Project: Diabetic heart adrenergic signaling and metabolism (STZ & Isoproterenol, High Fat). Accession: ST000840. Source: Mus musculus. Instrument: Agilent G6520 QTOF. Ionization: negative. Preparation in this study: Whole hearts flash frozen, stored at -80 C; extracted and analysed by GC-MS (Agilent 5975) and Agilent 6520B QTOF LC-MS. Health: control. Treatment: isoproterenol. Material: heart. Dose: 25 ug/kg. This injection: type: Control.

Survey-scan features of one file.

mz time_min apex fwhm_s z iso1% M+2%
260.893 20.36 1.1e3 6 - - -
450.815 20.37 1.9e3 48 - - -
454.806 20.37 1.6e3 26 - - -
196.908 20.37 1.0e3 9 - - -
677.995 20.37 7.9e2 48 - - -
433.273 20.39 1.4e3 8 - - -
220.888 20.39 9.6e2 28 - - -
238.888 20.41 1.1e3 25 - - -
358.864 20.42 1.6e3 39 - - -
505.236 20.42 8.7e2 30 - - -
356.834 20.44 3.0e3 41 - - -
392.836 20.44 1.3e3 10 - - -
298.854 20.44 1.1e3 23 - - -
514.761 20.44 8.7e2 34 - - -
256.890 20.46 1.1e3 6 - - -
291.016 20.46 9.6e2 13 - - -
237.890 20.49 1.2e3 33 - - -
315.866 20.51 1.2e3 35 - - -
347.032 20.51 1.1e3 30 - - -
318.859 20.51 1.0e3 23 - - -
235.902 20.51 1.0e3 19 - - -
434.804 20.52 2.3e3 31 - - -
178.875 20.52 1.4e3 40 - - -
136.925 20.52 1.1e3 17 - - -
340.860 20.52 1.1e3 46 - - -
531.252 20.54 9.9e2 33 - - -
134.912 20.54 9.8e2 22 - - -
396.833 20.54 9.3e2 39 - - -
354.830 20.56 1.1e3 12 - - -
375.829 20.56 8.6e2 26 - - -
156.925 20.57 2.8e3 50 - - -
238.890 20.57 9.5e2 26 - - -
274.866 20.59 1.1e3 17 - - -
256.894 20.59 1.1e3 7 - - -
291.068 20.59 8.0e2 16 - - -
178.954 20.62 8.8e2 25 - - -
494.764 20.62 8.4e2 31 - - -
214.883 20.64 1.2e3 11 - - -
196.901 20.64 1.2e3 12 - - -
452.805 20.64 8.4e2 16 - - -
392.841 20.66 1.7e3 38 - - -
260.896 20.66 1.3e3 38 - - -
316.860 20.66 1.1e3 16 - - -
512.768 20.66 9.1e2 34 - - -
256.884 20.67 9.0e2 4 - - -
828.958 20.69 1.3e3 68 - - -
398.833 20.69 1.1e3 22 - - -
274.870 20.69 1.1e3 5 - - -
297.856 20.69 8.5e2 18 - - -
152.919 20.71 1.3e3 14 - - -
200.934 20.71 1.0e3 35 - - -
298.857 20.71 8.2e2 14 - - -
338.869 20.72 1.8e3 55 - - -
152.917 20.72 1.2e3 12 - - -
476.807 20.72 1.2e3 30 - - -
433.806 20.72 8.4e2 19 - - -
276.876 20.74 1.3e3 5 - - -
295.866 20.76 1.2e3 29 - - -
175.935 20.76 8.5e2 23 - - -
256.222 20.76 7.9e2 23 - - -
330.879 20.77 2.3e3 24 - - -
398.835 20.81 1.2e3 10 1 36 -
274.865 20.81 1.1e3 17 - - -
390.850 20.82 2.6e3 27 - - -
354.832 20.82 1.9e3 13 1 17 -
235.900 20.82 1.7e3 39 - - -
260.902 20.82 1.0e3 35 - - -
372.839 20.84 3.9e3 32 1 24 -
432.804 20.84 1.9e3 23 - - -
391.847 20.84 8.6e2 11 - - -
291.064 20.84 8.6e2 10 - - -
262.991 20.86 3.4e3 34 - - -
350.840 20.87 9.0e2 16 - - -
152.919 20.89 9.5e2 16 - - -
603.936 20.91 1.4e3 169 - - -
384.948 20.94 1.2e3 19 - - -
156.932 20.96 1.5e3 28 - - -
396.842 20.96 1.2e3 22 - - -
354.836 20.96 8.7e2 6 - - -
256.881 20.96 7.9e2 21 - - -
176.885 20.97 1.0e3 7 - - -
260.993 20.99 1.3e3 11 - - -
259.906 20.99 1.0e3 14 - - -
198.936 21.04 1.5e3 12 - - -
489.253 21.04 8.7e2 8 - - -
396.846 21.09 1.3e3 31 - - -
122.959 21.10 1.2e3 20 - - -
252.907 21.10 8.9e2 6 - - -
461.251 21.12 1.1e3 46 - - -
257.911 21.14 1.0e3 34 - - -
294.872 21.14 9.1e2 16 - - -
112.929 21.15 1.3e3 12 - - -
136.928 21.17 2.6e3 54 - - -
234.908 21.19 4.0e3 14 - - -
292.875 21.19 3.5e3 27 - - -
233.911 21.22 3.7e3 24 - - -
214.903 21.22 2.0e3 29 - - -
487.261 21.22 1.1e3 84 - - -
123.998 21.22 1.1e3 22 - - -
366.873 21.24 1.1e3 18 - - -
307.060 21.24 9.4e2 9 - - -
580.021 21.25 1.3e3 25 - - -
463.246 21.25 8.1e2 21 - - -
364.871 21.27 1.7e3 25 - - -
476.073 21.27 1.3e3 12 - - -
310.887 21.29 2.5e3 22 - - -
259.907 21.29 1.0e3 23 - - -
210.919 21.30 2.7e3 24 - - -
138.930 21.32 1.0e3 27 - - -
489.250 21.32 9.2e2 13 - - -
344.093 21.34 1.3e3 7 - - -
509.071 21.35 8.0e2 6 - - -
358.106 21.37 1.5e3 10 1 29 -
116.922 21.39 3.4e3 7 - - -
419.988 21.39 1.3e3 8 - - -
261.058 21.39 1.1e3 8 - - -
428.819 21.39 8.2e2 6 - - -
273.868 21.40 3.2e3 7 - - -
350.843 21.40 3.2e3 9 1 35 -
399.986 21.40 1.8e3 7 - - -
192.899 21.40 1.2e3 7 - - -
159.881 21.40 1.1e3 6 - - -
270.877 21.40 1.0e3 6 - - -
274.866 21.42 2.2e3 11 1 20 -
247.042 21.42 2.1e3 16 - - -
136.883 21.42 1.9e3 7 - - -
440.007 21.42 1.8e3 9 - - -
725.078 21.42 9.0e2 6 - - -
229.004 21.44 3.0e3 20 - - -
732.050 21.44 2.9e3 7 - - -
748.021 21.44 9.3e2 9 - - -
1058.108 21.45 1.2e3 6 - - -
1080.083 21.45 8.2e2 5 - - -
432.983 21.49 1.0e3 30 - - -
462.946 21.49 8.0e2 25 - - -
528.967 21.50 1.8e3 16 - - -
150.970 21.50 1.5e3 24 - - -
747.292 21.50 1.3e3 9 1 60 -
1087.056 21.50 1.3e3 18 - - -
405.982 21.50 1.1e3 22 - - -
1065.076 21.52 3.6e3 18 1 51 27
756.014 21.52 1.1e3 20 - - -
1045.100 21.52 8.7e2 17 - - -
640.911 21.54 1.7e3 16 - - -
386.981 21.54 1.6e3 24 - - -
1081.049 21.54 1.6e3 17 1 48 -
756.004 21.54 1.0e3 12 - - -
466.970 21.55 2.6e3 24 1 21 -
390.985 21.55 2.5e3 28 - - -
577.034 21.55 2.1e3 18 1 28 -
267.059 21.55 2.0e3 23 - - -
658.922 21.55 1.4e3 14 1 39 -
776.992 21.55 1.3e3 22 1 36 -
588.934 21.55 1.1e3 14 - - -
560.046 21.55 7.9e2 35 - - -
426.980 21.57 3.1e3 12 - - -
156.932 21.57 9.1e2 11 - - -
449.993 21.57 8.3e2 22 - - -
425.999 21.59 4.1e3 18 - - -
450.994 21.59 3.4e3 26 - - -
484.960 21.59 1.5e3 16 1 29 -
582.945 21.59 1.2e3 17 - - -
138.970 21.59 1.2e3 28 - - -
388.978 21.59 1.1e3 10 - - -
740.018 21.59 1.0e3 22 - - -
703.044 21.60 1.7e3 20 1 27 -
192.978 21.60 1.3e3 17 - - -
385.979 21.62 2.0e3 27 - - -
420.948 21.62 2.0e3 23 - - -
510.957 21.62 1.5e3 23 - - -
96.963 21.62 1.3e3 22 - - -
408.986 21.62 1.2e3 14 - - -
739.020 21.63 3.3e3 22 - - -
755.008 21.63 3.2e3 19 - - -
373.018 21.63 1.0e3 22 - - -
598.975 21.63 8.0e2 8 - - -
1103.027 21.65 1.1e3 18 - - -
524.923 21.67 1.9e3 12 1 36 26
442.934 21.70 1.7e3 27 - - -
428.982 21.70 1.1e3 9 - - -
482.951 21.70 7.9e2 30 - - -
135.885 21.72 2.7e3 8 - - -
137.882 21.72 9.1e2 7 - - -
192.900 21.73 3.0e3 11 - - -
352.841 21.73 1.4e3 17 - - -
132.893 21.73 1.2e3 11 - - -
274.867 21.75 3.7e3 13 - - -
117.921 21.75 1.0e3 11 - - -
310.975 21.75 8.0e2 11 - - -
159.882 21.77 2.2e3 11 - - -
270.876 21.77 1.5e3 10 - - -
408.986 21.77 8.0e2 4 - - -
426.967 21.78 2.0e3 7 - - -
351.844 21.78 1.8e3 13 - - -
362.036 21.78 1.2e3 9 - - -
428.819 21.80 1.3e3 15 1 43 32
828.958 21.82 1.1e3 121 - - -
228.999 21.83 2.2e3 31 - - -
396.845 21.83 1.4e3 11 - - -
637.089 21.85 1.0e3 5 1 30 -
168.019 21.87 2.0e3 8 - - -
114.995 21.87 9.8e2 10 - - -
279.997 21.87 9.6e2 7 - - -
123.999 21.87 8.7e2 12 - - -
155.035 21.88 4.1e3 8 - - -
132.021 21.88 3.1e3 7 - - -
303.070 21.88 1.8e3 6 - - -
227.055 21.88 1.4e3 8 - - -
311.032 21.88 1.4e3 6 - - -
427.030 21.88 1.0e3 8 - - -
325.088 21.88 1.0e3 6 - - -
389.053 21.88 1.0e3 6 - - -
96.002 21.90 1.4e3 7 - - -
173.046 21.90 1.3e3 8 - - -
646.089 21.90 8.4e2 5 - - -
397.982 21.90 8.4e2 9 - - -
435.994 21.92 2.8e3 7 1 26 -
684.110 21.92 2.1e3 9 1 32 -
202.022 21.92 1.5e3 6 - - -
588.119 21.92 1.1e3 6 - - -
233.912 21.93 2.6e3 16 - - -
513.967 21.93 1.0e3 6 - - -
440.855 21.93 8.6e2 30 - - -
369.547 21.93 8.6e2 10 - - -
287.896 21.93 8.5e2 9 - - -
234.908 21.95 2.2e3 20 - - -
686.097 21.97 1.7e3 8 - - -
310.886 21.97 1.5e3 13 - - -
214.903 21.97 1.2e3 19 - - -
364.873 21.97 1.1e3 16 - - -
208.923 21.98 3.2e3 16 - - -
288.897 21.98 2.8e3 13 - - -
292.877 21.98 2.8e3 17 1 24 23
210.918 21.98 1.5e3 19 - - -
214.901 21.98 1.1e3 11 - - -
312.890 22.00 1.4e3 16 - - -
308.995 22.00 1.0e3 9 - - -
314.889 22.00 8.2e2 8 - - -
275.003 22.02 1.5e3 8 - - -
386.970 22.02 1.3e3 7 - - -
125.015 22.02 1.3e3 7 - - -
330.903 22.02 8.3e2 16 - - -
116.948 22.05 1.4e3 19 - - -
687.022 22.05 1.1e3 8 - - -
332.013 22.08 2.2e3 8 - - -
312.895 22.10 7.9e2 9 - - -
412.063 22.13 9.0e2 16 - - -
154.986 22.15 2.3e3 25 - - -
346.035 22.18 8.6e2 22 - - -
579.005 22.22 1.7e3 7 - - -
580.021 22.22 1.1e3 42 - - -
168.996 22.22 1.1e3 21 - - -
286.908 22.23 1.0e3 14 - - -
87.002 22.25 3.6e3 24 - - -
85.023 22.25 3.6e3 38 - - -
296.980 22.25 2.6e3 30 - - -
257.913 22.25 1.3e3 12 - - -
248.964 22.27 1.4e3 26 - - -
116.017 22.28 2.0e3 28 - - -
405.008 22.28 1.7e3 18 - - -
410.063 22.28 1.5e3 31 - - -
270.945 22.28 1.0e3 15 - - -
234.971 22.28 8.1e2 23 - - -
212.988 22.31 3.3e3 22 - - -
487.261 22.31 8.8e2 57 - - -
661.043 22.31 8.5e2 12 - - -
661.052 22.33 1.0e3 8 - - -
391.015 22.35 1.1e3 14 - - -
194.927 22.36 9.7e2 10 - - -
1121.980 22.36 8.3e2 176 - - -
198.942 22.38 2.4e3 224 - - -
67.014 22.38 1.7e3 29 - - -
228.991 22.38 1.7e3 5 - - -
300.998 22.38 1.5e3 31 - - -
425.074 22.43 2.1e3 29 - - -
764.020 22.43 1.8e3 11 1 28 -
378.973 22.45 1.8e3 33 - - -
451.929 22.46 2.0e3 34 - - -
449.932 22.46 2.0e3 32 - - -
528.904 22.48 1.4e3 36 1 35 -
452.927 22.51 1.3e3 22 - - -
184.973 22.53 1.2e3 6 - - -
262.992 22.56 8.1e2 11 - - -
228.998 22.61 1.6e3 53 - - -
116.950 22.65 1.3e3 24 - - -
196.964 22.66 1.4e3 9 - - -
214.904 22.66 1.2e3 13 - - -
260.904 22.68 9.8e2 12 - - -
168.980 22.71 2.1e3 9 - - -
373.954 22.71 1.3e3 13 - - -
262.994 22.71 1.2e3 17 - - -
324.929 22.75 8.3e2 10 - - -
268.886 22.76 9.0e2 19 - - -
156.938 22.81 1.0e3 9 - - -
311.894 22.81 8.9e2 10 - - -
210.918 22.83 2.2e3 87 - - -
196.893 22.85 1.9e3 270 - - -
366.869 22.86 1.1e3 36 - - -
370.850 22.88 8.8e2 61 - - -
397.848 22.88 8.0e2 36 - - -
330.899 22.90 8.5e2 34 - - -
122.959 22.93 1.5e3 132 - - -
318.869 22.98 8.5e2 42 - - -
116.952 22.99 1.3e3 13 - - -
311.889 22.99 9.0e2 27 - - -
274.866 23.01 1.2e3 33 - - -
293.876 23.01 9.4e2 46 - - -
364.871 23.06 2.0e3 79 - - -
347.023 23.09 1.5e3 33 - - -
352.841 23.09 1.2e3 21 - - -
433.273 23.09 1.1e3 30 - - -
324.920 23.11 2.1e3 10 - - -
156.935 23.11 1.5e3 71 - - -
314.888 23.11 8.0e2 17 - - -
168.971 23.13 3.3e3 8 - - -
402.893 23.13 1.4e3 11 - - -
78.953 23.14 1.4e3 9 - - -
246.945 23.14 8.0e2 8 - - -
234.909 23.16 3.6e3 267 - - -
268.887 23.18 8.6e2 8 - - -
370.852 23.28 9.5e2 12 - - -
294.874 23.28 9.0e2 54 - - -
318.869 23.31 8.1e2 27 - - -
138.931 23.33 1.1e3 114 - - -
287.897 23.38 1.4e3 84 - - -
311.891 23.39 1.1e3 68 - - -
314.889 23.39 1.0e3 52 - - -
418.090 23.41 1.8e3 10 - - -
366.870 23.41 1.0e3 22 - - -
116.950 23.43 1.5e3 37 - - -
293.878 23.44 1.0e3 10 - - -
230.902 23.46 9.2e2 45 - - -
380.883 23.51 7.9e2 16 - - -
176.034 23.57 8.9e2 59 - - -
116.946 23.66 1.1e3 12 - - -
330.900 23.66 1.1e3 21 - - -
120.030 23.66 8.5e2 8 - - -
440.851 23.69 1.0e3 55 - - -
370.852 23.74 1.0e3 16 - - -
366.869 23.74 8.3e2 8 - - -
259.907 23.77 1.5e3 85 - - -
272.869 23.84 2.7e3 241 - - -
350.842 23.84 1.0e3 81 - - -
398.843 23.89 9.6e2 36 - - -
262.991 23.91 3.6e3 17 - - -
559.046 23.91 9.6e2 25 - - -
534.785 23.91 9.4e2 32 - - -
407.991 23.91 9.3e2 12 - - -
371.955 23.91 8.0e2 10 - - -
116.951 23.92 1.4e3 14 - - -
559.041 23.92 9.6e2 45 - - -
450.929 23.92 8.7e2 17 - - -
412.807 23.92 7.9e2 45 - - -
372.952 23.94 3.2e3 19 1 29 -
503.976 23.94 2.2e3 12 1 19 -
463.955 23.94 2.1e3 13 1 21 -
474.821 23.94 1.5e3 21 1 48 -
111.000 23.94 1.4e3 23 - - -
603.934 23.94 1.0e3 56 - - -
483.957 23.94 8.4e2 14 - - -
505.946 23.94 8.4e2 10 - - -
123.998 23.94 8.0e2 6 - - -
306.061 23.96 3.0e3 70 - - -
983.961 23.96 1.1e3 37 - - -
346.039 23.97 1.5e3 14 - - -
294.977 23.97 1.4e3 17 - - -
347.024 23.97 1.1e3 36 - - -
357.072 23.97 9.2e2 22 - - -
158.914 23.97 8.9e2 5 - - -
276.918 23.99 9.7e2 44 - - -
287.895 24.04 9.2e2 8 - - -
318.868 24.04 8.3e2 20 - - -
344.992 24.09 2.4e3 10 - - -
210.917 24.12 1.9e3 31 - - -
338.971 24.12 1.9e3 12 - - -
1039.999 24.12 9.0e2 271 - - -
395.848 24.12 8.5e2 88 - - -
330.898 24.16 8.4e2 8 - - -
397.846 24.21 1.1e3 128 - - -
174.944 24.22 2.0e3 132 - - -
214.902 24.24 2.2e3 124 - - -
173.947 24.24 2.1e3 278 - - -
260.905 24.27 1.2e3 32 - - -
289.895 24.27 7.9e2 16 - - -
380.885 24.34 9.7e2 46 - - -
332.838 24.34 8.8e2 21 - - -
330.900 24.35 8.4e2 15 - - -
196.894 24.37 1.1e3 18 - - -
938.963 24.37 8.6e2 17 - - -
230.904 24.37 8.4e2 26 - - -
314.891 24.37 8.2e2 20 - - -
366.871 24.42 1.0e3 25 - - -
194.894 24.45 2.4e3 8 1 23 -
194.924 24.45 1.6e3 8 - - -
330.892 24.47 9.5e2 6 - - -
260.902 24.50 9.0e2 8 - - -
983.962 24.52 1.1e3 131 - - -
209.023 24.54 1.3e3 13 - - -
338.974 24.54 1.3e3 17 - - -
251.494 24.54 1.2e3 15 - - -
